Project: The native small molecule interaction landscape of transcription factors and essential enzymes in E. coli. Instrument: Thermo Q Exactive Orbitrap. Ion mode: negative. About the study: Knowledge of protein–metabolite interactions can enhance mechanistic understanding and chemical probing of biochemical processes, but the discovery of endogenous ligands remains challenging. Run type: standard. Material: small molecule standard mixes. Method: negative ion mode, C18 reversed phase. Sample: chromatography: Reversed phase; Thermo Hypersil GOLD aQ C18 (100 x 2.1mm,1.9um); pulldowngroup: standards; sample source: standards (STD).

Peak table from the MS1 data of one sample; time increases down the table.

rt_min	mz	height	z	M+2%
0.32	416.826	6.2e3	-	-
0.32	327.308	4.2e3	-	-
0.35	246.881	1.2e4	-	-
0.37	221.842	1.2e5	-	-
0.37	256.861	6.5e4	-	-
0.37	258.858	6.2e4	-	-
0.37	208.934	2.3e4	-	-
0.37	186.914	1.6e4	-	-
0.37	213.879	1.5e4	-	-
0.39	159.844	1.2e5	-	-
0.39	286.853	1.2e5	-	-
0.39	249.961	1.0e5	-	-
0.39	156.894	1.0e5	-	-
0.39	396.001	9.4e4	-	-
0.39	185.980	8.4e4	-	-
0.39	168.831	7.5e4	-	-
0.39	367.893	6.8e4	-	-
0.39	185.008	5.6e4	-	-
0.39	312.964	5.2e4	-	-
0.39	343.994	4.7e4	-	-
0.39	290.088	4.6e4	-	-
0.39	166.997	4.5e4	-	-
0.39	321.888	4.4e4	-	-
0.39	270.876	4.1e4	-	-
0.39	209.787	4.1e4	-	-
0.39	414.814	3.8e4	-	-
0.39	250.912	3.6e4	-	-
0.39	187.978	3.5e4	-	-
0.39	175.024	3.2e4	-	-
0.39	288.850	2.7e4	-	-
0.39	416.811	2.7e4	-	-
0.39	158.846	2.3e4	-	-
0.39	380.869	1.9e4	-	-
0.39	168.919	1.7e4	-	-
0.41	331.916	1.2e5	-	-
0.41	322.993	1.2e5	-	-
0.41	295.024	1.2e5	-	-
0.41	406.030	7.6e4	-	-
0.41	164.835	7.4e4	-	-
0.41	424.067	6.3e4	-	-
0.41	379.919	6.0e4	-	-
0.41	461.874	5.7e4	-	-
0.41	315.939	5.3e4	-	-
0.41	231.986	5.2e4	-	-
0.41	268.879	4.9e4	-	-
0.41	254.898	4.7e4	-	-
0.41	172.829	4.6e4	-	-
0.41	252.901	4.5e4	-	-
0.41	396.848	4.0e4	-	-
0.41	361.943	3.4e4	-	-
0.41	216.966	3.2e4	-	-
0.41	317.936	3.1e4	-	-
0.41	272.008	2.9e4	-	-
0.41	392.051	2.6e4	-	-
0.41	382.867	2.4e4	-	-
0.41	438.056	2.3e4	-	-
0.41	150.946	1.6e4	-	-
0.43	196.009	9.5e4	-	-
0.43	554.940	7.7e4	-	-
0.43	300.919	4.1e4	-	-
0.43	168.014	3.5e4	-	-
0.43	328.890	3.2e4	-	-
0.43	363.941	3.2e4	-	-
0.43	215.980	3.1e4	-	-
0.43	474.825	2.7e4	-	-
0.43	276.987	2.2e4	-	-
0.44	501.930	9.5e4	-	-
0.44	585.881	9.4e4	-	-
0.44	361.952	9.1e4	-	-
0.44	391.943	7.8e4	-	-
0.44	518.841	7.5e4	-	-
0.44	647.866	6.5e4	-	-
0.44	336.007	5.9e4	-	-
0.44	309.990	5.7e4	-	-
0.44	326.901	5.7e4	-	-
0.44	232.946	5.2e4	-	-
0.44	526.828	4.8e4	-	-
0.44	510.834	4.6e4	-	-
0.44	261.986	4.4e4	-	-
0.44	264.934	3.9e4	-	-
0.44	506.821	3.9e4	-	-
0.44	244.013	3.7e4	-	-
0.44	346.924	3.6e4	-	-
0.44	622.800	3.5e4	-	-
0.44	345.938	3.3e4	-	-
0.44	220.928	3.3e4	-	-
0.46	601.860	1.2e5	-	-
0.46	522.008	1.1e5	-	-
0.46	280.911	8.7e4	-	-
0.46	367.960	6.1e4	-	-
0.46	404.860	5.7e4	-	-
0.46	360.915	3.8e4	-	-
0.48	456.892	1.2e5	-	-
0.48	558.855	1.2e5	-	-
0.48	351.024	1.1e5	-	-
0.48	425.061	1.0e5	-	-
0.48	636.904	9.2e4	-	-
0.48	506.946	5.7e4	-	-
0.48	374.921	3.8e4	-	-
0.48	294.977	3.6e4	-	-
